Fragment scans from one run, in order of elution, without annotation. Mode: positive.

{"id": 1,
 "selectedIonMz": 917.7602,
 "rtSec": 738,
 "peaks": [[85.1112, 19.15], [125.0385, 16.82], [125.0963, 17.99], [207.0567, 14.26], [229.1150, 18.23], [259.2328, 15.42], [331.1602, 18.46], [333.1394, 21.26], [337.2768, 15.65], [483.0198, 14.72], [575.3304, 14.26], [575.5845, 26.17], [577.6047, 15.65], [593.4473, 25.93], [607.6499, 17.99], [617.5999, 20.79], [633.6204, 14.26], [722.7220, 15.89], [743.7206, 15.19], [784.8255, 14.26], [913.8619, 15.65], [917.7645, 100.00]]}

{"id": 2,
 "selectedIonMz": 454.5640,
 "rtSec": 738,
 "peaks": [[86.1194, 21.77], [103.0166, 16.03], [131.9428, 20.09], [140.0915, 15.78], [163.1384, 13.64], [198.2480, 39.48], [199.2496, 14.11], [202.2454, 22.49], [226.2857, 95.46], [230.2813, 42.58], [240.3043, 15.08], [243.1727, 13.88], [254.3199, 100.00], [256.3080, 14.83], [258.3130, 41.14], [261.1831, 14.59], [271.3032, 14.11], [284.3445, 13.64], [296.3625, 15.31], [329.1996, 14.36], [397.4117, 15.31], [452.2026, 16.03]]}

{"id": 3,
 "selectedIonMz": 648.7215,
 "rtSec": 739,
 "peaks": [[114.9603, 7.82], [158.1596, 7.82], [252.3031, 24.83], [253.3173, 17.27], [264.3070, 100.00], [265.3105, 25.24], [266.3168, 9.58], [282.3221, 18.49], [283.3218, 11.61], [438.0726, 11.88], [475.3967, 10.53], [510.5206, 8.37], [601.6829, 11.07], [602.6663, 8.23], [630.7106, 10.80], [631.7209, 8.10], [634.7118, 16.33], [645.7413, 8.10], [646.6631, 9.58], [646.6896, 8.23], [646.7056, 12.15], [646.7439, 10.25]]}

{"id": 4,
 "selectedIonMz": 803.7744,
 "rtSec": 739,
 "peaks": [[175.1065, 6.19], [184.0981, 100.00], [185.1033, 8.71], [186.0989, 6.40], [195.0338, 6.09], [300.3284, 5.67], [309.2232, 6.30], [323.2429, 8.50], [324.3518, 5.88], [404.3982, 6.51], [416.3464, 7.03], [508.6204, 10.28], [522.6812, 6.61], [588.6689, 6.61], [621.5721, 6.19], [622.7043, 10.49], [641.6152, 6.30], [661.6956, 9.86], [679.4610, 5.98], [749.6100, 7.87], [800.7686, 7.14], [803.7795, 7.24]]}

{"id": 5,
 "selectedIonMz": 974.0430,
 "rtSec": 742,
 "peaks": [[126.0653, 7.03], [132.1019, 6.60], [184.0692, 6.92], [214.1551, 6.71], [230.1547, 7.24], [264.2350, 8.09], [407.2989, 6.71], [427.4319, 7.14], [433.3150, 7.24], [466.5318, 18.42], [467.5407, 15.44], [480.5111, 80.42], [481.5143, 48.46], [482.5257, 41.53], [483.5347, 10.12], [493.5585, 6.82], [494.5337, 100.00], [494.5605, 74.02], [495.5298, 47.49], [495.5666, 21.94], [496.5399, 8.84], [632.6321, 8.95]]}

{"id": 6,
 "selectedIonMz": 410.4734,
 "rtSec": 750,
 "peaks": [[97.0741, 7.73], [101.0747, 7.97], [105.0725, 8.58], [146.0900, 6.88], [149.0214, 5.80], [152.9416, 5.80], [154.1264, 6.88], [160.0735, 6.28], [163.0702, 7.01], [165.1175, 8.70], [193.1183, 6.64], [199.1032, 7.01], [214.2525, 6.40], [243.1577, 6.40], [245.1954, 6.64], [270.3171, 6.16], [273.0990, 7.12], [343.2222, 6.76], [362.3403, 7.97], [369.3590, 6.28], [393.2947, 7.73], [410.4738, 100.00]]}

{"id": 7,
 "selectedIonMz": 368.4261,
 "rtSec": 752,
 "peaks": [[101.0703, 7.43], [105.0660, 8.29], [107.0806, 8.57], [116.1085, 6.71], [121.1009, 9.00], [124.0915, 11.43], [128.8507, 9.00], [139.1134, 9.14], [145.0982, 7.00], [191.1832, 7.14], [193.1230, 8.00], [193.1921, 9.00], [205.2099, 7.57], [213.1107, 10.86], [219.2149, 8.72], [239.1961, 8.72], [269.2549, 8.29], [309.3017, 8.14], [324.3286, 11.29], [325.3412, 8.43], [353.0717, 10.00], [368.4260, 100.00]]}

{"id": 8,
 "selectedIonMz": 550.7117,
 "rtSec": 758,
 "peaks": [[101.0854, 8.03], [107.0636, 9.39], [113.0867, 7.89], [162.1583, 9.12], [163.1725, 8.98], [177.9365, 8.57], [226.2824, 9.66], [254.3206, 8.03], [256.3033, 12.51], [261.2235, 9.39], [264.3116, 14.70], [266.3218, 11.16], [270.3204, 7.76], [315.2533, 9.80], [336.4043, 8.03], [402.1693, 9.12], [508.6203, 100.00], [524.5253, 9.25], [532.6339, 9.25], [534.6477, 8.57], [547.6099, 8.16], [550.7098, 97.41]]}

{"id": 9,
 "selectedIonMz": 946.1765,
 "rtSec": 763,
 "peaks": [[102.1090, 66.31], [125.0904, 63.28], [183.1203, 92.87], [243.0619, 74.51], [277.2566, 83.69], [309.2872, 62.26], [441.5302, 69.38], [465.4097, 61.23], [480.5875, 89.79], [508.6179, 74.51], [515.2676, 60.21], [522.6675, 61.23], [523.7134, 61.23], [537.3768, 68.36], [603.6176, 100.00], [603.7181, 62.26], [605.6490, 100.00], [619.6091, 64.31], [625.6102, 65.28], [808.7045, 72.46], [809.9390, 62.26], [879.8652, 76.51]]}

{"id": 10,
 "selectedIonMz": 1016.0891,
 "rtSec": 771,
 "peaks": [[121.0594, 1.20], [136.0634, 1.38], [162.9992, 1.16], [245.1209, 1.28], [264.2680, 1.22], [475.3705, 1.26], [481.3572, 1.45], [494.5624, 1.57], [503.4818, 1.40], [506.7521, 1.22], [508.2586, 1.34], [508.5480, 100.00], [509.5530, 34.13], [510.5630, 10.38], [511.5664, 2.46], [512.1623, 1.65], [538.5945, 1.96], [879.7839, 1.30], [881.7528, 2.60], [885.8042, 1.24], [1012.6992, 1.73], [1012.7568, 2.17]]}

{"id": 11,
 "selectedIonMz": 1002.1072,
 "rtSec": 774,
 "peaks": [[117.0897, 4.32], [173.0835, 3.43], [200.1139, 3.49], [214.1358, 5.01], [231.1279, 3.30], [247.0599, 4.57], [255.1805, 3.49], [299.1611, 4.00], [466.5331, 6.22], [492.3428, 3.62], [494.5683, 100.00], [494.6782, 4.00], [495.5711, 30.32], [496.5657, 13.13], [497.5657, 3.43], [498.4529, 3.30], [508.5519, 8.56], [522.5184, 4.06], [523.6110, 4.00], [659.4576, 3.43], [664.6799, 3.43], [672.4925, 3.36]]}

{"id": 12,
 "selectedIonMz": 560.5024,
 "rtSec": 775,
 "peaks": [[124.0826, 10.75], [187.0362, 11.13], [189.1190, 8.83], [207.1708, 10.94], [264.2744, 8.64], [267.2363, 9.98], [273.1734, 11.13], [278.2531, 9.41], [307.1901, 17.08], [322.2077, 9.41], [339.1927, 10.94], [375.3604, 9.41], [411.2933, 10.17], [415.3669, 9.02], [473.3981, 15.73], [518.3782, 10.75], [527.4832, 11.13], [540.5378, 11.13], [543.4719, 10.94], [558.5010, 11.90], [558.5619, 15.55], [560.5020, 100.00]]}

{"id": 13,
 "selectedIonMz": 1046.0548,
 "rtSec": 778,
 "peaks": [[173.1553, 3.02], [177.1144, 2.74], [188.1243, 2.86], [264.2661, 7.75], [265.2727, 4.89], [270.7101, 3.22], [282.2730, 8.58], [502.5020, 8.86], [503.5013, 5.24], [509.5464, 3.18], [510.5591, 4.85], [520.5068, 100.00], [521.5108, 44.09], [522.5057, 11.71], [536.5760, 2.82], [538.5165, 11.96], [538.5805, 4.01], [539.5176, 5.68], [539.5705, 2.74], [540.5290, 4.25], [882.7603, 2.86], [1042.7369, 2.78]]}

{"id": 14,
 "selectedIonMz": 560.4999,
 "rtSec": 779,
 "peaks": [[106.1440, 2.42], [122.1037, 2.96], [149.0238, 2.30], [171.0951, 2.46], [174.1508, 2.26], [177.9382, 2.53], [179.1414, 2.34], [252.2719, 2.61], [282.2684, 2.26], [282.7328, 2.99], [290.8488, 2.11], [317.1982, 2.00], [331.2498, 2.34], [362.4240, 2.46], [514.5089, 2.03], [517.4152, 2.34], [525.9979, 2.19], [530.4294, 2.15], [542.4807, 3.03], [558.5117, 3.65], [558.5597, 2.15], [560.5001, 100.00]]}

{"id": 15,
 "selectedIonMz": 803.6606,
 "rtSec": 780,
 "peaks": [[68.9320, 15.56], [138.1366, 10.37], [184.0723, 100.00], [252.2733, 15.23], [263.1240, 10.21], [264.2662, 29.98], [265.2762, 13.45], [282.2884, 11.18], [293.1708, 13.45], [494.5594, 17.35], [495.5645, 22.36], [495.9581, 12.16], [508.5400, 15.72], [520.5040, 14.10], [522.5998, 11.83], [560.4903, 15.88], [602.1238, 10.86], [602.5885, 13.12], [661.6160, 17.99], [782.6461, 12.65], [783.6420, 12.96], [803.6561, 14.75]]}

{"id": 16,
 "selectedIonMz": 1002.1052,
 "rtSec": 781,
 "peaks": [[82.0714, 3.16], [148.0853, 2.82], [209.1350, 3.36], [264.2740, 6.04], [366.2269, 3.12], [405.3078, 3.12], [466.5359, 12.76], [467.5386, 11.63], [468.5398, 3.41], [493.5015, 3.26], [493.7399, 2.92], [494.1331, 3.31], [494.4778, 3.16], [494.5665, 100.00], [494.6753, 5.06], [495.5695, 55.66], [496.5688, 13.88], [497.5699, 3.60], [508.5461, 4.58], [520.5129, 5.06], [522.6020, 3.16], [712.9059, 3.16]]}

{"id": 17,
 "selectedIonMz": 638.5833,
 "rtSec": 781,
 "peaks": [[101.0697, 100.00], [109.0995, 12.92], [132.1003, 15.08], [133.1000, 16.98], [165.1292, 13.88], [264.2746, 19.37], [267.1351, 12.68], [283.2621, 15.08], [284.2901, 13.88], [312.3289, 14.59], [322.1679, 14.83], [331.2689, 13.39], [389.4424, 13.39], [405.4078, 13.88], [489.4692, 13.39], [508.5448, 36.60], [509.5548, 56.20], [520.5702, 14.59], [548.3151, 17.22], [601.5211, 12.92], [635.7272, 14.59], [636.7282, 13.64]]}

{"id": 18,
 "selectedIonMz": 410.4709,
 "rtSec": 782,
 "peaks": [[66.0579, 9.79], [83.0829, 11.11], [91.0569, 13.18], [95.0859, 12.05], [116.1058, 10.36], [124.0866, 10.55], [130.1577, 11.11], [147.1576, 10.55], [158.1503, 10.36], [158.1890, 10.55], [160.1954, 9.61], [161.1277, 12.05], [173.1425, 9.98], [177.1650, 11.11], [178.9953, 10.55], [243.2860, 12.99], [274.1095, 9.98], [298.3415, 11.49], [335.2673, 10.74], [392.2634, 10.93], [408.3631, 10.36], [410.4706, 100.00]]}

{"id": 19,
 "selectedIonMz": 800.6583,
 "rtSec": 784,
 "peaks": [[97.0046, 8.23], [184.0719, 100.00], [199.1265, 7.69], [247.2382, 8.89], [250.2677, 7.37], [252.2627, 11.38], [264.2677, 59.03], [265.1443, 8.45], [265.2671, 15.49], [293.2471, 9.10], [327.2747, 11.49], [495.5592, 7.91], [560.4944, 19.93], [590.5831, 11.05], [602.5850, 16.14], [603.5849, 21.45], [605.6091, 7.91], [620.5995, 42.58], [621.5984, 8.67], [661.6111, 9.64], [797.6033, 7.37], [798.5145, 7.59]]}

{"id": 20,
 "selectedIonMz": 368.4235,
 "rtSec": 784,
 "peaks": [[81.0658, 8.75], [89.0347, 8.62], [95.0890, 11.13], [101.0638, 7.12], [107.0821, 6.87], [109.1096, 7.00], [123.1185, 6.50], [129.0578, 8.50], [149.1366, 6.87], [193.1083, 6.50], [195.1329, 7.25], [244.1081, 6.62], [254.1351, 6.50], [255.1184, 7.62], [260.1628, 7.00], [271.1652, 8.25], [324.3250, 25.12], [325.3504, 8.50], [330.3389, 7.12], [339.3413, 7.25], [352.3943, 8.00], [368.4242, 100.00]]}

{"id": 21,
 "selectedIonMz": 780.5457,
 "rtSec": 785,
 "peaks": [[81.0694, 11.74], [146.9814, 37.01], [184.0726, 100.00], [231.1082, 15.48], [243.0657, 11.92], [265.2566, 13.17], [283.2814, 12.46], [424.4404, 11.74], [483.3683, 12.63], [508.5465, 31.49], [509.5434, 16.02], [561.5472, 12.82], [577.5143, 13.88], [598.4830, 14.23], [599.4962, 18.86], [637.3043, 12.10], [722.4777, 14.23], [723.4953, 32.03], [724.4937, 12.28], [759.8271, 13.70], [776.5536, 13.70], [780.5552, 26.15]]}

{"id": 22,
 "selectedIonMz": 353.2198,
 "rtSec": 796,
 "peaks": [[109.1058, 8.37], [118.0656, 5.29], [122.0778, 5.96], [124.0855, 12.02], [125.0031, 5.00], [148.0859, 71.73], [149.0652, 11.15], [149.0830, 7.69], [189.1166, 5.10], [191.0938, 6.15], [212.0804, 5.29], [213.1194, 7.31], [224.1155, 5.19], [230.1390, 100.00], [231.1251, 17.69], [237.1127, 5.77], [244.2114, 6.54], [255.1179, 5.38], [273.1303, 5.58], [322.8142, 5.58], [327.1862, 5.19], [337.1342, 6.06]]}

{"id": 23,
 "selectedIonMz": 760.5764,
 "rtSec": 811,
 "peaks": [[86.0922, 14.38], [124.9940, 15.04], [160.0095, 12.61], [184.0716, 100.00], [185.0754, 10.62], [233.1621, 9.95], [239.1677, 10.62], [255.2268, 15.27], [285.9043, 10.40], [343.9604, 10.40], [468.7977, 11.51], [492.6712, 12.61], [520.2343, 11.51], [529.0261, 10.84], [574.9672, 12.61], [601.6620, 9.95], [609.6850, 12.61], [623.4907, 12.39], [630.7336, 10.17], [636.7034, 10.40], [649.1376, 11.29], [728.2247, 10.40]]}

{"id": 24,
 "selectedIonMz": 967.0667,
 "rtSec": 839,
 "peaks": [[209.0802, 7.95], [377.3069, 7.75], [383.2221, 8.15], [599.7960, 8.95], [610.8636, 9.14], [623.8383, 13.32], [630.9433, 6.96], [635.9914, 7.75], [652.6573, 10.14], [678.6581, 11.73], [681.6131, 8.95], [805.1249, 14.71], [808.8915, 6.76], [831.0447, 8.15], [832.5295, 9.94], [842.9779, 7.16], [874.2789, 12.93], [921.8683, 9.94], [922.0115, 100.00], [923.0275, 42.55], [923.1154, 8.55], [945.3097, 9.74]]}

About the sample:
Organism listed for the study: Pseudomonas aeruginosa group
MS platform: maXis
Material: sputum culture in artificial CF medium
Setting: pH 7.5
Study: WinCF pH Experiments
